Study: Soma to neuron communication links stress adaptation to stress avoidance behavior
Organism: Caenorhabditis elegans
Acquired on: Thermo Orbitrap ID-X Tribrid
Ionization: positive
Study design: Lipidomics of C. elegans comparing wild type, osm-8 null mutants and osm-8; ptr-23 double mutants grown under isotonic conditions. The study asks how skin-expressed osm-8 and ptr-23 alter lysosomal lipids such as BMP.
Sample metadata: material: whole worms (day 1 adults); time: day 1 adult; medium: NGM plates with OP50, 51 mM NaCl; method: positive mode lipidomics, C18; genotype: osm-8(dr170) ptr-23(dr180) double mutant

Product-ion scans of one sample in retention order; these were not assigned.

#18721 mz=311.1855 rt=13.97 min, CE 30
65.471, 100; 65.849, 100; 74.387, 72; 88.844, 79; 95.086, 76; 137.932, 87; 142.409, 72

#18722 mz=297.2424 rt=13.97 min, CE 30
51.149, 80; 61.710, 100; 64.270, 92; 76.828, 91; 85.768, 88; 168.542, 88; 172.206, 82; 268.225, 90

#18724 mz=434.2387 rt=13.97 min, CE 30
63.612, 100; 88.112, 84; 130.127, 96; 147.509, 86; 182.346, 91; 184.408, 98; 289.927, 90

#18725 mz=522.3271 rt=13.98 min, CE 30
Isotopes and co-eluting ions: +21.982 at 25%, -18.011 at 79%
72.372, 81; 88.112, 89; 88.608, 82; 95.557, 82; 97.719, 86; 118.203, 78; 176.137, 78; 225.678, 81; 433.491, 100

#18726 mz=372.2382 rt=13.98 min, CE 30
88.112, 100; 109.955, 62; 232.240, 50; 236.759, 63

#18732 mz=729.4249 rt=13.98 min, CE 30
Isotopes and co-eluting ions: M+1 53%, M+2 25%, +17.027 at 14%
265.075, 4; 279.055, 3; 279.092, 4; 285.171, 4; 303.181, 8; 347.158, 4; 427.252, 100; 427.325, 5; 428.247, 5; 566.457, 3

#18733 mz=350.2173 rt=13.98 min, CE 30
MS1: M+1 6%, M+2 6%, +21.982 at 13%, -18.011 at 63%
146.090, 92; 171.197, 97; 233.768, 94; 328.983, 100

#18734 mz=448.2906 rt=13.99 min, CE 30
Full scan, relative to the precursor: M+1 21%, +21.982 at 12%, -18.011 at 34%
84.931, 35; 88.112, 100; 95.134, 34; 167.016, 42; 365.757, 40; 423.833, 48

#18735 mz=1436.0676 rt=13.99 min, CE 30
266.782, 4; 532.623, 5; 577.519, 100; 577.634, 5; 578.522, 9

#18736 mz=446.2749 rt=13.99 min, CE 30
70.880, 32; 88.112, 100; 102.127, 46; 104.932, 31; 144.983, 33; 262.314, 30

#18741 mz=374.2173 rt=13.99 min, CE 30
66.524, 42; 74.582, 42; 88.112, 100; 183.938, 54; 346.579, 41

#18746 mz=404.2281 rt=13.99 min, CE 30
88.112, 100; 119.087, 41

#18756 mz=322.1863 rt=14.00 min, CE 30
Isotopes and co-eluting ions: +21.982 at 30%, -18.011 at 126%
54.490, 100; 104.900, 90; 123.134, 81

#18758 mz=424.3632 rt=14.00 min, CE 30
54.828, 67; 64.878, 81; 67.800, 75; 89.060, 86; 109.102, 92; 124.284, 67; 144.772, 100; 160.471, 77; 160.540, 69; 183.734, 61; 356.485, 69; 374.223, 63

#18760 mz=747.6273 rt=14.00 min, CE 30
86.096, 3; 125.000, 1; 184.073, 100; 185.076, 5; 186.078, 1; 604.537, 2; 605.537, 2; 606.547, 8

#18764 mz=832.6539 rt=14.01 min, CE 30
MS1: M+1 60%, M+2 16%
184.073, 100; 185.078, 1; 604.545, 1; 774.601, 9

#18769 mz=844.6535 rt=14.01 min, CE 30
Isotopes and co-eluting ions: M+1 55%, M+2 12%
180.805, 1; 184.073, 100; 394.330, 2; 425.818, 2; 618.465, 2; 786.602, 9

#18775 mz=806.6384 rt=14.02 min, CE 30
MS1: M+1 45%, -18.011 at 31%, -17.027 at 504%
90.639, 11; 104.861, 11; 129.796, 11; 164.509, 10; 184.073, 100

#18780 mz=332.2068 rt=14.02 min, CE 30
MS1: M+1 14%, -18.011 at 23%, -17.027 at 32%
62.815, 73; 77.217, 76; 88.112, 93; 94.787, 68; 156.404, 80; 226.898, 100; 274.690, 95

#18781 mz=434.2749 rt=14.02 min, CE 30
51.053, 100; 86.317, 83; 95.003, 84; 174.540, 83; 249.176, 89

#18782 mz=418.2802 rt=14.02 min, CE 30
64.982, 96; 88.112, 100; 101.995, 95; 201.052, 94

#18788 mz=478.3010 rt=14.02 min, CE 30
74.108, 18; 88.112, 100; 124.152, 20; 454.311, 21

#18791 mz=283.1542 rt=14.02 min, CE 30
95.447, 97; 102.273, 91; 123.080, 100; 133.584, 94

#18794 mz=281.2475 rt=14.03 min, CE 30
54.151, 63; 104.992, 100; 115.347, 52; 214.960, 60; 219.620, 58

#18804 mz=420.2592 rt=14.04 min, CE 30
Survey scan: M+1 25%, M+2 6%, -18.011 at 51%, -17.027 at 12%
68.683, 80; 74.886, 90; 120.814, 78; 165.584, 88; 321.137, 100

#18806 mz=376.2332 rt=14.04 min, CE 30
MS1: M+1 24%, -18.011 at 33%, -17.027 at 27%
63.982, 74; 88.112, 100; 101.060, 72; 107.942, 78; 157.085, 73

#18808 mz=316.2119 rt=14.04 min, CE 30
57.915, 73; 102.091, 85; 145.045, 82; 316.213, 100

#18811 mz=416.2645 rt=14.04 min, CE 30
88.112, 100; 119.086, 44; 215.067, 42; 223.236, 43

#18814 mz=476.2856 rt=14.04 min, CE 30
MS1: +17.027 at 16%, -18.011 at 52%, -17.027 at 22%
55.677, 57; 88.112, 100; 361.219, 60

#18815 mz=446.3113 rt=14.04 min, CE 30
62.421, 37; 75.241, 44; 81.696, 36; 81.770, 37; 84.363, 46; 88.112, 100; 91.475, 39; 130.453, 41; 362.605, 39; 365.926, 48

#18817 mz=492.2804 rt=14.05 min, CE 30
63.996, 75; 67.006, 68; 88.112, 100; 88.908, 86; 102.128, 98; 125.061, 72

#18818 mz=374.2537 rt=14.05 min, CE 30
74.096, 86; 88.112, 100; 147.977, 69; 281.166, 72; 315.660, 74; 338.859, 71

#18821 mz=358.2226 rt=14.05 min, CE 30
88.112, 100; 97.883, 44; 100.330, 50; 228.629, 38; 274.494, 40; 290.746, 39

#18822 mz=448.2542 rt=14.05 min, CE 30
88.112, 100; 110.064, 35; 177.603, 38

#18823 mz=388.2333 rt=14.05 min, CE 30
55.526, 19; 85.693, 27; 88.112, 100; 214.148, 23; 226.553, 22

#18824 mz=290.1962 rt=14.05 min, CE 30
56.696, 62; 82.498, 62; 112.559, 63; 117.893, 60; 169.086, 100; 178.732, 61; 224.685, 61

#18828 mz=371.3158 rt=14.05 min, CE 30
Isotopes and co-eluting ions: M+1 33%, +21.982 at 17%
57.868, 42; 65.634, 44; 88.112, 100; 129.055, 93; 214.883, 43; 244.616, 50

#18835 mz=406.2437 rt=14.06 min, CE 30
53.893, 90; 81.025, 72; 88.112, 100; 97.102, 99; 143.096, 90; 233.165, 75

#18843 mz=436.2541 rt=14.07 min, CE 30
86.863, 19; 87.079, 18; 149.023, 100; 423.004, 19

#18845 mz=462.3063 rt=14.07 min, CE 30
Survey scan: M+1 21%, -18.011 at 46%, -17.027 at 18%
88.112, 85; 134.270, 73; 367.921, 100; 405.235, 90
